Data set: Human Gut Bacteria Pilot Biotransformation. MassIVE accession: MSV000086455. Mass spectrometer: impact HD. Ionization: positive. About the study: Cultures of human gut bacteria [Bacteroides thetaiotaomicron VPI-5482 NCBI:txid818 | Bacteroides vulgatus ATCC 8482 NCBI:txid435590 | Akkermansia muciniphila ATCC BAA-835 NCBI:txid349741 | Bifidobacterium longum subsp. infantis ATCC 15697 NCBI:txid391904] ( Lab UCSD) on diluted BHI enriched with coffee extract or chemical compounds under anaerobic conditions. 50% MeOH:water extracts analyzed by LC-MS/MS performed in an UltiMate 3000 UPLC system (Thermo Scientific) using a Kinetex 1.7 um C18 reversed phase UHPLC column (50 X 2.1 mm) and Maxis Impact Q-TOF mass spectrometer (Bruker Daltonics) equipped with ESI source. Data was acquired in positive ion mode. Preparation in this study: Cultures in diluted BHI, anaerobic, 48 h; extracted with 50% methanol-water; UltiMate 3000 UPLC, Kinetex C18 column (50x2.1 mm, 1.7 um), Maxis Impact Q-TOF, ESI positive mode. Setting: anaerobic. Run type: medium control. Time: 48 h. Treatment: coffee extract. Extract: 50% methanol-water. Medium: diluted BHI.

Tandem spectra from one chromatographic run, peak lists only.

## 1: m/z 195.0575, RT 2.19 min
**VS [> 70 %]** 138.0271
**M [10–30 %]** 110.0266	123.0007	195.0582
**W [≤ 10 %]** 83.0091	108.9944	132.9190	139.0303	142.9151	150.9318

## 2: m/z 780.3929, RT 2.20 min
**VS [> 70 %]** 780.3940
**M [10–30 %]** 127.0449	155.0453	215.1124	456.2369	521.2686	578.2929	626.3153
**W [≤ 10 %]** 260.1028	493.2690

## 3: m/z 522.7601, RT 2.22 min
**VS [> 70 %]** 332.1302
**S [30–70 %]** 86.0459	148.0232	185.0611	187.0768	235.0681	357.1630
**M [10–30 %]** 129.0610	242.1256	472.2338

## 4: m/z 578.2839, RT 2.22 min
**VS [> 70 %]** 229.1297
**S [30–70 %]** 171.0430	185.0607	375.1395	376.1783	428.2044
**M [10–30 %]** 120.0383	312.1746	332.1117	350.1245

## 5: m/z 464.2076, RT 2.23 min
**VS [> 70 %]** 260.1026
**S [30–70 %]** 86.0096	120.0380	143.0435	171.0432	177.0703
**M [10–30 %]** 110.0262	129.0617	147.0391	261.1054

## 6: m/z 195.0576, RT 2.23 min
**VS [> 70 %]** 138.0272
**M [10–30 %]** 110.0262	123.0006	132.9180	150.9310	195.0575
**W [≤ 10 %]** 83.0089	120.0388	139.0301	142.9158

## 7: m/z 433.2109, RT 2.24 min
**VS [> 70 %]** 286.1320	433.2121
**S [30–70 %]** 120.0380
**M [10–30 %]** 70.0103	129.0614	166.0524	181.0655	209.0644	268.1198	287.1341

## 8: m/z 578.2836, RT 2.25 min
**VS [> 70 %]** 229.1292
**S [30–70 %]** 376.1777
**M [10–30 %]** 185.0608	203.0740	217.1064	312.1745	332.1122	350.1251	428.2057	514.2835

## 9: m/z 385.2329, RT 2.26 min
**VS [> 70 %]** 183.1177	286.1573
**S [30–70 %]** 70.0100	211.1171
**M [10–30 %]** 86.0458	169.1002	189.0928	197.0995	229.1302	287.1598

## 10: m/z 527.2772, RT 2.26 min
**VS [> 70 %]** 187.0770	357.1638
**S [30–70 %]** 244.1057
**M [10–30 %]** 127.0454	143.0797	155.0456	171.0433	188.0803	358.1667
**W [≤ 10 %]** 143.0440

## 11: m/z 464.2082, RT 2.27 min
**VS [> 70 %]** 260.1028
**S [30–70 %]** 86.0096	120.0379	143.0431	171.0430	177.0704
**M [10–30 %]** 70.0098	110.0263	129.0616	261.1059

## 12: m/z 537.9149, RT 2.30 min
**VS [> 70 %]** 331.1463
**S [30–70 %]** 171.0432	173.0236	242.0897	416.2162
**M [10–30 %]** 86.0095	86.0459	129.0616	145.0229	288.0630

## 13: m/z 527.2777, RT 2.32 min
**VS [> 70 %]** 187.0768	357.1634
**S [30–70 %]** 244.1057
**M [10–30 %]** 127.0450	143.0432	143.0796	155.0457	171.0432	188.0798	358.1670

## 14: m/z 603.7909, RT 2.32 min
**VS [> 70 %]** 332.1301
**S [30–70 %]** 244.1060
**M [10–30 %]** 70.0098	185.0607	203.0740	235.0680	333.1337	561.7690	562.2704	576.7739

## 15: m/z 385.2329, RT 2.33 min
**VS [> 70 %]** 183.1178
**S [30–70 %]** 70.0101	86.0460	110.0261	129.0611	211.1160	229.1305	286.1569
**M [10–30 %]** 189.0929	197.0988

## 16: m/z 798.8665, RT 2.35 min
**VS [> 70 %]** 551.7524
**S [30–70 %]** 244.1053	272.1033	552.2531	632.7816	633.2844	713.8102	798.8711
**M [10–30 %]** 143.0799	714.3141

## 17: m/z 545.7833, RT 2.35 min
**VS [> 70 %]** 203.0742
**S [30–70 %]** 127.0454	155.0458	260.1024	511.2722
**M [10–30 %]** 216.0965	242.0895	366.6815	463.2487	545.7844

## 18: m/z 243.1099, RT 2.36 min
**VS [> 70 %]** 86.0456
**S [30–70 %]** 83.9936	157.0528	167.0392	168.0468	171.0706	172.0787	182.0648
**M [10–30 %]** 130.0246	170.0633

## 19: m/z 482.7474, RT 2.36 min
**VS [> 70 %]** 244.1060
**S [30–70 %]** 147.0390
**M [10–30 %]** 70.0102	129.0610	136.0356	227.0771	243.1102	245.1091	280.1457	329.1667

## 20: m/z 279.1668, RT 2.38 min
**VS [> 70 %]** 129.0614
**S [30–70 %]** 116.0269
**M [10–30 %]** 70.0101	84.0299	86.0459	230.1250	256.1433
**W [≤ 10 %]** 130.0643	210.1325	212.1117

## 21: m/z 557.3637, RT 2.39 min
**VS [> 70 %]** 129.0613	217.0915	230.1245	329.2028
**S [30–70 %]** 203.0743	231.0725	256.1435	311.1906	369.2378	442.2949

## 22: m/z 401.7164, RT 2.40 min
**VS [> 70 %]** 244.1059
**S [30–70 %]** 136.0362	147.0391	299.1900
**M [10–30 %]** 70.0101	84.0296	129.0615	130.0094	181.1020	227.0772

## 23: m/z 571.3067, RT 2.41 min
**VS [> 70 %]** 230.0886
**S [30–70 %]** 215.1120
**M [10–30 %]** 70.0099	213.0598	231.0919	243.1105
**W [≤ 10 %]** 133.0208	197.0990	329.1671	428.2057

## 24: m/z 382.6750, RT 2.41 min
**VS [> 70 %]** 244.1423
**S [30–70 %]** 70.0101	110.0265	167.0479	195.0468	217.1057
**M [10–30 %]** 129.0611	147.0753	196.0307	266.1041

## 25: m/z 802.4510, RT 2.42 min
**VS [> 70 %]** 244.1058	802.4512
**S [30–70 %]** 504.2404
**M [10–30 %]** 245.1085	299.1891	559.3225	799.3871
**W [≤ 10 %]** 407.1825	505.2421	798.8822

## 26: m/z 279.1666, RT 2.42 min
**VS [> 70 %]** 129.0614
**S [30–70 %]** 116.0270
**M [10–30 %]** 70.0100	84.0298	86.0461	230.1253	256.1433
**W [≤ 10 %]** 120.0384	210.1333	212.1127

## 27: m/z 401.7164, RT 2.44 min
**VS [> 70 %]** 244.1058
**S [30–70 %]** 70.0102	129.0614	136.0362	147.0392	288.1841	299.1900
**M [10–30 %]** 84.0299	130.0092	233.1033

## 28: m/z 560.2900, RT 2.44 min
**VS [> 70 %]** 217.0916
**S [30–70 %]** 203.0742	231.0728
**M [10–30 %]** 218.0945
**W [≤ 10 %]** 70.0101	86.0457	127.0456	129.0615	155.0456	157.0980

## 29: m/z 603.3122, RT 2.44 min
**VS [> 70 %]** 244.1058
**M [10–30 %]** 147.0389	169.0999	197.0993	245.1085	603.3139
**W [≤ 10 %]** 70.0100	136.0365	217.0914	407.1826

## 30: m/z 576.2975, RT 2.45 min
**VS [> 70 %]** 314.1546	417.1882	428.2052
**S [30–70 %]** 217.0979	245.1051	286.0843	331.1458	418.1917
**M [10–30 %]** 171.0435	576.2897

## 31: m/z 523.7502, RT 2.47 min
**VS [> 70 %]** 217.0916
**S [30–70 %]** 110.0264
**M [10–30 %]** 70.0101	86.0458	129.0613	218.0950	227.0878	244.0693	244.1055	245.0902

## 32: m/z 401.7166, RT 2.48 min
**VS [> 70 %]** 129.0613	244.1055
**S [30–70 %]** 70.0104	84.0296	86.0459	132.0620	136.0345	143.0801	147.0391	288.1837

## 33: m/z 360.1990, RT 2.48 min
**VS [> 70 %]** 86.0460	129.0615	201.0951	243.1105
**S [30–70 %]** 84.0297	102.0085	132.0617	197.0996	226.0933	229.0936

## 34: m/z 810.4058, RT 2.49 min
**VS [> 70 %]** 470.2175	640.2943	810.4077
**S [30–70 %]** 373.1593	641.2966
**M [10–30 %]** 155.0457	171.0428	203.0735	244.1052	471.2222

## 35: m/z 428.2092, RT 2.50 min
**VS [> 70 %]** 269.0861	272.1401	380.1607
**S [30–70 %]** 70.0101	110.0264	217.0917	302.1277	363.1641	380.6621	397.1545

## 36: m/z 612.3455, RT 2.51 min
**VS [> 70 %]** 612.3463
**M [10–30 %]** 393.2142
**W [≤ 10 %]** 86.0459	143.0796	268.1195	308.1189	410.2409	421.2097	509.3145	537.3107

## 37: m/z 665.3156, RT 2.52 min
**VS [> 70 %]** 203.0739
**S [30–70 %]** 229.0927	244.1057	300.1378
**M [10–30 %]** 136.0360	435.2177
**W [≤ 10 %]** 201.0950	204.0766	230.0938	301.1405

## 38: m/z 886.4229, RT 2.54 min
**VS [> 70 %]** 670.3427
**S [30–70 %]** 671.3444	886.4234
**M [10–30 %]** 324.1396	437.2309	653.3166
**W [≤ 10 %]** 296.1059	522.2144	654.3175	672.3462

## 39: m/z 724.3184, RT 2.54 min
**VS [> 70 %]** 437.1951
**S [30–70 %]** 217.0554
**M [10–30 %]** 185.0609	253.0959	288.0999	314.1378	332.1456	438.1980	508.2351	724.3181

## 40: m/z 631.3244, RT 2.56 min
**VS [> 70 %]** 631.3242
**S [30–70 %]** 244.1057
**M [10–30 %]** 229.1294	272.1149	614.2968
**W [≤ 10 %]** 147.0390	227.0859	245.1081	255.0865	518.2350

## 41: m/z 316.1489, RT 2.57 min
**VS [> 70 %]** 272.1148
**M [10–30 %]** 70.0101	183.0926	200.1216	213.0600	273.1173
**W [≤ 10 %]** 112.0426	227.0883	229.1294	255.0867

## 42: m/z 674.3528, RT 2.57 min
**VS [> 70 %]** 244.1056
**M [10–30 %]** 233.1035	245.1082	504.2408
**W [≤ 10 %]** 147.0390	227.0768	261.1017	268.1447	407.1825	505.2424

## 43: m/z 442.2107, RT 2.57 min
**VS [> 70 %]** 110.0266	203.0738	217.0550	245.0533
**S [30–70 %]** 86.0457	116.0268	129.0614	155.0457	253.1075	357.1675

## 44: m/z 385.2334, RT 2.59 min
**VS [> 70 %]** 215.1123
**S [30–70 %]** 127.0454	155.0459
**M [10–30 %]** 70.0102	86.0459	216.1154	272.1402
**W [≤ 10 %]** 110.0263	143.0796	169.1001

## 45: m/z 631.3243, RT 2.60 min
**VS [> 70 %]** 631.3242
**S [30–70 %]** 244.1059
**M [10–30 %]** 229.1296	255.0868	272.1153	415.2099	518.2357	614.2982
**W [≤ 10 %]** 227.0868	284.1049

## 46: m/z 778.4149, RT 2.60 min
**VS [> 70 %]** 778.4148
**S [30–70 %]** 454.2228	511.2471
**M [10–30 %]** 127.0455	155.0456	357.1631	422.2313	455.2256	496.7581
**W [≤ 10 %]** 187.0773

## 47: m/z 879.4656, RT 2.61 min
**VS [> 70 %]** 454.2227	879.4651
**S [30–70 %]** 511.2469
**M [10–30 %]** 357.1636	455.2261	512.2504	523.2845	604.2977	721.3915
**W [≤ 10 %]** 693.3601

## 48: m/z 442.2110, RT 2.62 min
**VS [> 70 %]** 110.0265	203.0742	245.0538
**S [30–70 %]** 102.0084	116.0271	129.0617	140.0319	217.0551	235.0944	253.1072

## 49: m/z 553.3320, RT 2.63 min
**VS [> 70 %]** 244.1060
**S [30–70 %]** 245.0908
**M [10–30 %]** 120.0381	136.0363	147.0391	183.1179	211.1168	553.3329
**W [≤ 10 %]** 70.0103	283.1249

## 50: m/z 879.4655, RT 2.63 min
**VS [> 70 %]** 454.2229	879.4658
**S [30–70 %]** 511.2477
**M [10–30 %]** 357.1642	455.2260	512.2506	523.2845	721.3915
**W [≤ 10 %]** 155.0458	693.3578

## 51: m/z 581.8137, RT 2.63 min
**VS [> 70 %]** 496.7579
**S [30–70 %]** 143.0799	411.7186	497.2592
**M [10–30 %]** 171.0433	183.1182	353.2049	412.2195	497.7606	555.2866

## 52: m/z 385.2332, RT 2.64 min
**VS [> 70 %]** 215.1122
**S [30–70 %]** 70.0101	110.0263	127.0455	155.0464
**M [10–30 %]** 86.0458	120.0381	129.0613	136.0368	272.1407

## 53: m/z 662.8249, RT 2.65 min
**VS [> 70 %]** 662.8254
**S [30–70 %]** 203.0744	231.0725
**M [10–30 %]** 110.0264	116.0270	245.0537	253.1074	346.1105	475.1609	605.2922

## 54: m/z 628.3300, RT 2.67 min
**VS [> 70 %]** 415.2095
**S [30–70 %]** 284.1048
**M [10–30 %]** 155.0456	186.0928	243.1103	416.2132
**W [≤ 10 %]** 187.0407	256.1073	285.1075	318.1498

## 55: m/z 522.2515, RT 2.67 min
**VS [> 70 %]** 302.1540
**S [30–70 %]** 136.0365	171.0431
**M [10–30 %]** 86.0096	86.0461	129.0613	143.0433	189.0932	193.0671	303.1568

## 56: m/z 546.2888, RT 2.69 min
**VS [> 70 %]** 233.1037
**S [30–70 %]** 261.1017
**M [10–30 %]** 70.0100	116.0272	136.0363	143.0798	234.1073	279.1141	376.1749
**W [≤ 10 %]** 262.1046

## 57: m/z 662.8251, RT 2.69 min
**VS [> 70 %]** 662.8248
**S [30–70 %]** 203.0741	231.0722
**M [10–30 %]** 110.0265	116.0271	244.1066	253.1071	346.1105	472.2339	475.1608

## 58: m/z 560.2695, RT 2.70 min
**VS [> 70 %]** 245.0900
**S [30–70 %]** 169.0637
**M [10–30 %]** 70.0102	120.0383	141.0637	246.0930	392.1711	560.2700
**W [≤ 10 %]** 217.1011	401.1934

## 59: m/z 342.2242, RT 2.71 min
**VS [> 70 %]** 229.1295
**M [10–30 %]** 70.0101	86.0460	183.1181	230.1326

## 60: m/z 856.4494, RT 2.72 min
**VS [> 70 %]** 643.3306
**S [30–70 %]** 284.1047	397.1976	644.3337
**M [10–30 %]** 369.2010	496.2715	610.3188	856.4481
**W [≤ 10 %]** 398.2007	709.3902
